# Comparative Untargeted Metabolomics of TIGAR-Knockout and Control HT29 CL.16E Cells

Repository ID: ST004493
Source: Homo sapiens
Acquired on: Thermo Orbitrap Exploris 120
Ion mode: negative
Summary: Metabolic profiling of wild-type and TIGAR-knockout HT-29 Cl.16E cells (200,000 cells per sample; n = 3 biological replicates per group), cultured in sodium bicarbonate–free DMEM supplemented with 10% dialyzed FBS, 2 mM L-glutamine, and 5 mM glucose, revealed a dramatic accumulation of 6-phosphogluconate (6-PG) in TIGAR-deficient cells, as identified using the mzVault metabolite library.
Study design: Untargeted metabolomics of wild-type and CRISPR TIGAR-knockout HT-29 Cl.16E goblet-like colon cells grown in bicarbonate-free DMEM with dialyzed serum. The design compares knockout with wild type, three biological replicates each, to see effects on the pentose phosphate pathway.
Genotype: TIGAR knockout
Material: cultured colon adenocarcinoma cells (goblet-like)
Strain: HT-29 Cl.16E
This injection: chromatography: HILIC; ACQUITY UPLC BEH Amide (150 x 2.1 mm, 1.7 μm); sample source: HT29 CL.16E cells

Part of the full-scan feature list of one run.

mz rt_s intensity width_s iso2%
101.024 284 1.4e6 2 -
326.039 284 1.1e6 3 -
112.961 285 1.8e6 4 -
270.073 285 7.2e5 2 -
199.001 285 4.6e5 1 -
172.958 286 2.4e6 1 -
96.970 286 2.1e6 4 -
134.047 286 1.7e6 2 -
166.975 286 8.6e5 3 -
243.062 286 3.6e6 2 -
154.947 286 2.6e6 28 -
78.959 286 1.0e6 8 -
268.130 286 6.4e5 50 -
172.958 287 2.3e6 3 -
116.072 287 2.4e6 2 -
348.086 287 3.1e6 3 4
196.994 287 1.1e6 27 -
533.113 287 8.4e5 5 -
134.047 288 3.2e6 2 -
663.048 288 5.5e5 2 -
324.027 288 5.0e5 3 -
607.114 288 4.6e5 2 -
784.150 288 6.0e6 2 7
164.955 288 2.3e6 5 -
183.967 288 1.7e6 14 -
116.929 288 8.7e5 5 -
284.035 288 8.2e5 3 -
806.132 288 5.8e5 2 -
112.052 288 1.2e6 10 -
391.571 288 1.1e6 2 -
258.055 288 6.0e5 4 -
562.092 288 5.9e5 3 -
664.118 288 3.0e6 2 6
224.068 288 1.7e6 2 -
266.545 288 6.6e5 2 -
134.047 289 3.3e6 2 -
101.024 289 1.3e6 2 -
225.052 289 7.9e5 2 -
556.079 289 6.2e5 2 -
164.955 289 2.3e6 2 -
179.056 289 1.2e6 2 -
174.041 289 4.8e5 1 -
335.067 289 1.3e6 4 -
570.076 289 5.6e5 2 -
112.961 289 1.8e6 4 -
619.069 289 7.1e5 2 -
352.996 290 6.1e5 2 -
564.108 290 4.7e5 5 -
172.025 290 1.5e6 2 -
134.047 291 2.0e6 4 -
124.007 291 1.9e6 1 -
302.099 291 4.7e5 2 -
85.029 291 1.1e6 3 -
164.955 291 2.5e6 2 -
112.961 291 1.9e6 1 -
308.992 291 6.6e5 3 -
236.988 291 1.0e6 4 -
275.022 291 9.4e5 3 -
320.067 292 2.0e6 3 37
276.973 292 1.4e6 2 -
87.009 292 1.3e6 2 -
111.020 292 8.2e5 11 -
326.043 292 6.9e5 8 -
355.033 292 6.0e5 4 -
72.993 292 1.9e6 5 -
151.018 292 7.4e5 2 -
278.981 292 7.1e5 5 -
85.029 292 1.6e6 2 -
353.053 292 5.9e5 6 -
331.072 292 4.8e6 19 5
113.024 292 2.8e6 3 -
535.081 292 1.4e6 2 13
193.035 293 2.4e6 5 -
367.105 293 2.4e6 4 5
119.035 293 1.2e6 6 -
215.033 293 5.8e6 4 37
179.056 293 3.3e6 5 -
101.024 293 2.0e6 5 -
366.108 293 6.4e5 4 56
275.054 293 5.6e5 3 -
131.035 293 5.5e5 5 -
73.029 293 4.7e5 8 -
239.077 293 4.7e5 4 -
164.955 294 2.3e6 2 -
242.080 294 2.1e6 2 -
195.051 294 1.0e6 4 -
143.035 294 5.7e5 6 -
95.980 294 1.1e6 16 -
128.035 294 1.0e6 6 -
87.009 294 2.3e6 4 -
161.046 294 8.7e5 8 -
129.019 294 5.4e5 4 -
580.103 295 1.1e6 6 -
297.083 295 7.1e5 2 -
134.047 295 2.4e6 2 -
124.007 295 1.9e6 2 -
320.092 295 1.7e6 3 -
134.895 295 1.2e6 4 -
72.993 295 9.6e5 3 -
523.081 295 4.7e5 2 -
353.059 295 1.6e6 3 -
548.113 295 6.1e5 3 -
198.033 296 3.2e6 7 -
386.033 296 3.2e6 3 9
134.047 296 2.3e6 2 -
218.103 296 5.4e5 1 -
537.097 297 5.4e6 4 9
400.079 297 7.8e5 3 -
227.067 297 6.4e5 5 -
536.113 297 6.1e5 6 -
164.955 297 2.3e6 4 -
112.052 297 1.3e6 6 -
233.078 297 1.1e6 4 -
268.045 297 5.5e5 3 -
353.029 298 2.0e6 4 -
134.047 298 2.1e6 2 -
116.929 298 1.1e6 6 -
291.029 298 8.9e5 4 -
232.925 298 6.1e5 6 -
196.994 298 1.0e6 6 -
217.083 298 7.3e5 2 -
324.094 298 5.0e5 3 -
172.958 298 2.1e6 2 -
194.906 298 1.9e6 9 -
239.034 298 4.6e5 3 -
403.555 299 2.3e6 2 -
164.955 299 2.1e6 1 -
808.119 299 1.4e6 3 8
505.118 299 9.6e5 3 10
404.057 299 5.2e5 3 -
308.056 299 2.3e6 2 6
225.052 299 1.3e6 3 -
154.947 299 2.6e6 7 -
172.958 299 2.2e6 3 -
243.062 299 1.1e6 3 -
445.157 299 1.0e6 2 -
198.033 300 1.9e6 3 -
197.093 300 7.6e5 8 -
134.047 300 2.0e6 5 -
134.018 300 7.4e5 3 -
78.959 300 6.3e5 8 -
233.078 300 9.9e5 2 -
542.081 300 7.7e5 2 -
98.965 300 6.7e5 2 -
405.162 300 4.8e5 2 -
116.929 301 8.9e5 2 -
253.093 301 2.6e6 2 -
182.022 301 1.8e6 3 -
288.120 301 6.3e5 3 -
111.009 302 5.2e6 3 -
119.017 302 5.9e6 2 -
168.028 302 2.7e6 1 -
164.955 302 2.3e6 7 -
102.056 302 2.3e6 1 -
183.967 302 1.5e6 11 -
287.052 302 1.1e6 7 -
243.028 302 9.6e5 3 -
359.044 303 6.4e5 2 -
115.004 303 2.9e6 3 -
184.002 303 7.1e5 2 -
337.063 304 1.9e6 5 -
88.040 304 9.2e5 2 -
344.071 304 5.4e5 2 -
158.009 304 4.6e5 2 -
353.036 304 6.6e5 3 -
171.041 304 6.4e5 2 -
352.045 304 2.0e6 3 -
673.231 304 6.8e5 4 -
78.959 305 3.9e6 5 -
110.985 305 1.5e6 4 -
416.053 305 8.4e5 5 -
266.940 305 8.3e5 4 -
344.032 305 7.8e5 3 -
188.963 305 7.7e5 5 -
226.996 305 7.2e5 3 -
497.093 305 6.1e5 4 -
328.059 305 3.5e6 3 5
112.961 305 1.9e6 15 -
288.066 305 1.4e6 3 -
331.055 305 1.3e6 4 8
418.005 305 1.2e6 2 -
302.045 305 1.2e6 6 -
226.083 305 1.1e6 6 -
184.002 305 8.9e5 4 -
260.071 305 8.5e5 6 -
635.143 305 8.1e5 2 -
252.063 305 7.9e5 5 -
203.067 305 7.9e5 2 -
307.074 305 7.6e5 3 -
280.020 305 5.8e5 4 -
534.097 305 5.5e5 4 -
307.041 305 4.6e5 7 -
119.017 305 5.7e6 3 -
245.971 305 4.9e5 5 -
219.062 306 1.8e6 2 -
183.971 306 9.0e5 5 -
614.124 306 8.4e5 2 -
164.955 306 2.2e6 2 -
320.056 306 9.8e5 11 -
254.078 306 8.5e5 4 -
